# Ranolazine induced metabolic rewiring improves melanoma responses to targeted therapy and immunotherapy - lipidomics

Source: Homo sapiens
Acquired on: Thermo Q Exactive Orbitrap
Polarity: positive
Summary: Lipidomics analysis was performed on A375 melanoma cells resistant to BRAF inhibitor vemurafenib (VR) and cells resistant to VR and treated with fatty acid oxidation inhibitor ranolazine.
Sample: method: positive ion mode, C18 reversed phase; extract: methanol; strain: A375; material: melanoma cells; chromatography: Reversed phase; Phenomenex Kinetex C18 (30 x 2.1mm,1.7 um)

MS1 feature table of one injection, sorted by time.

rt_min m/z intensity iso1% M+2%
3.59 295.227 7.2e4 - -
3.59 309.170 7.1e4 - -
3.59 380.228 7.1e4 - -
3.59 766.582 7.0e4 - -
3.59 343.176 7.0e4 - -
3.59 490.302 6.6e4 - -
3.59 221.154 6.0e4 - -
3.62 215.180 3.2e5 - -
3.62 233.227 2.8e5 - -
3.62 723.603 2.5e5 - -
3.62 273.258 2.5e5 - -
3.62 229.195 2.4e5 - -
3.62 219.211 2.2e5 - -
3.62 838.783 1.8e5 - -
3.62 466.260 1.4e5 47 -
3.62 551.504 1.4e5 - -
3.62 187.148 1.2e5 - -
3.62 253.144 1.1e5 - -
3.62 376.233 1.0e5 - -
3.62 418.280 9.9e4 - -
3.62 388.269 9.6e4 - -
3.62 251.128 9.4e4 - -
3.62 476.322 8.8e4 - -
3.62 221.118 8.8e4 - -
3.62 136.112 8.7e4 - -
3.62 327.181 8.6e4 - -
3.62 193.195 8.6e4 - -
3.62 432.260 8.5e4 - -
3.62 458.312 8.5e4 - -
3.62 520.349 8.3e4 - -
3.62 474.307 8.3e4 - -
3.62 476.286 8.1e4 - -
3.62 235.133 7.8e4 - -
3.62 320.207 7.6e4 - -
3.62 353.196 7.3e4 - -
3.62 270.170 7.3e4 - -
3.62 416.301 7.2e4 - -
3.62 325.165 7.1e4 - -
3.62 546.365 7.0e4 - -
3.62 436.255 6.9e4 - -
3.62 395.389 6.9e4 - -
3.62 242.139 6.8e4 - -
3.62 406.244 6.6e4 - -
3.62 162.128 6.5e4 - -
3.62 355.176 6.4e4 - -
3.62 492.281 6.3e4 - -
3.62 360.238 5.9e4 - -
3.64 891.818 2.9e5 52 -
3.64 149.133 2.9e5 - -
3.64 189.164 2.6e5 - -
3.64 135.117 2.5e5 - -
3.64 1367.232 2.3e5 - -
3.64 706.650 2.2e5 - -
3.64 910.823 2.2e5 - -
3.64 369.321 2.0e5 - -
3.64 211.133 1.8e5 - -
3.64 159.117 1.8e5 - -
3.64 313.289 1.7e5 - -
3.64 133.101 1.5e5 - -
3.64 311.186 1.3e5 - -
3.64 285.258 1.2e5 - -
3.64 446.312 1.2e5 - -
3.64 285.170 1.1e5 - -
3.64 301.289 1.1e5 - -
3.64 225.113 1.1e5 - -
3.64 173.133 1.1e5 - -
3.64 462.306 1.1e5 - -
3.64 237.149 1.1e5 - -
3.64 485.273 1.0e5 - -
3.64 444.296 9.9e4 - -
3.64 175.112 9.8e4 - -
3.64 229.144 9.7e4 - -
3.64 374.218 9.6e4 - -
3.64 299.274 9.4e4 - -
3.64 490.338 8.3e4 - -
3.64 488.286 8.1e4 - -
3.64 402.285 8.0e4 - -
3.64 472.327 7.9e4 - -
3.64 397.222 7.6e4 - -
3.64 448.291 7.3e4 - -
3.64 205.123 7.2e4 - -
3.64 374.254 7.1e4 - -
3.64 381.228 6.9e4 - -
3.64 504.317 6.8e4 - -
3.64 486.343 6.7e4 - -
3.64 446.275 6.5e4 - -
3.64 289.165 6.4e4 - -
3.64 400.270 6.4e4 - -
3.64 464.250 6.0e4 - -
3.64 560.380 5.9e4 - -
3.66 284.295 1.2e5 - -
3.66 362.218 1.2e5 - -
3.66 563.540 1.2e5 - -
3.66 265.144 1.0e5 - -
3.66 385.223 8.3e4 - -
3.66 353.342 8.0e4 - -
3.66 408.224 7.9e4 - -
3.66 402.249 7.8e4 - -
3.66 151.148 7.7e4 - -
3.66 345.191 7.3e4 - -
